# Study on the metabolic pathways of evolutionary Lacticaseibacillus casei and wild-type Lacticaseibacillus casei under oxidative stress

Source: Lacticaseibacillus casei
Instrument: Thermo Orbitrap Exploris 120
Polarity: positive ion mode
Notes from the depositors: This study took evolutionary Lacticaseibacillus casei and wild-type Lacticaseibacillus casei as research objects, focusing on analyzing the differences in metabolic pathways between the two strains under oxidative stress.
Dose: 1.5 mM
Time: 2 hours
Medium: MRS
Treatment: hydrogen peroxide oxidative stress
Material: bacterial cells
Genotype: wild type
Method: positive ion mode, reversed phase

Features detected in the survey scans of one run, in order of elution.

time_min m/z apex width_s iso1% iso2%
3.10 207.6211 3.3e6 2 - -
3.10 634.6387 3.2e6 3 74 -
3.10 622.2828 2.8e6 2 44 -
3.10 320.1820 2.6e6 2 - -
3.10 323.6741 2.5e6 2 - -
3.10 741.8480 2.4e6 2 58 -
3.10 324.1559 2.3e6 4 - -
3.10 903.3881 2.2e6 2 85 -
3.10 809.4003 2.2e6 3 51 -
3.11 951.4549 6.9e6 3 84 -
3.11 718.8561 6.9e6 2 88 -
3.11 846.9162 3.5e6 2 78 -
3.11 851.3888 3.1e6 3 98 -
3.11 310.1405 2.8e6 2 - -
3.11 660.3197 2.0e6 4 - -
3.11 666.3427 1.9e6 2 - -
3.11 768.3779 1.0e7 2 83 -
3.11 588.9649 9.1e6 3 94 -
3.11 256.1757 8.3e6 2 - -
3.11 288.1921 6.2e6 4 13 -
3.11 261.1312 5.5e6 2 - -
3.11 440.7547 4.7e6 3 60 -
3.11 497.7100 4.1e6 2 45 -
3.11 444.5620 3.4e6 3 61 -
3.11 263.1735 3.3e6 25 - -
3.11 726.3840 2.5e6 2 - -
3.11 659.3373 2.3e6 2 - -
3.11 550.7843 2.3e6 2 - -
3.11 667.3443 2.2e6 2 - -
3.11 369.2135 2.0e6 2 - -
3.11 180.6383 2.0e6 4 - -
3.12 348.1770 7.8e6 4 16 -
3.12 419.2329 6.5e6 2 40 -
3.12 276.1500 5.6e6 3 32 -
3.12 626.3169 5.1e6 3 41 -
3.12 467.2970 4.5e6 2 - -
3.12 558.2903 4.4e6 6 - -
3.12 338.1714 3.4e6 2 - -
3.12 293.1841 3.3e6 2 - -
3.12 334.1403 3.1e6 1 - -
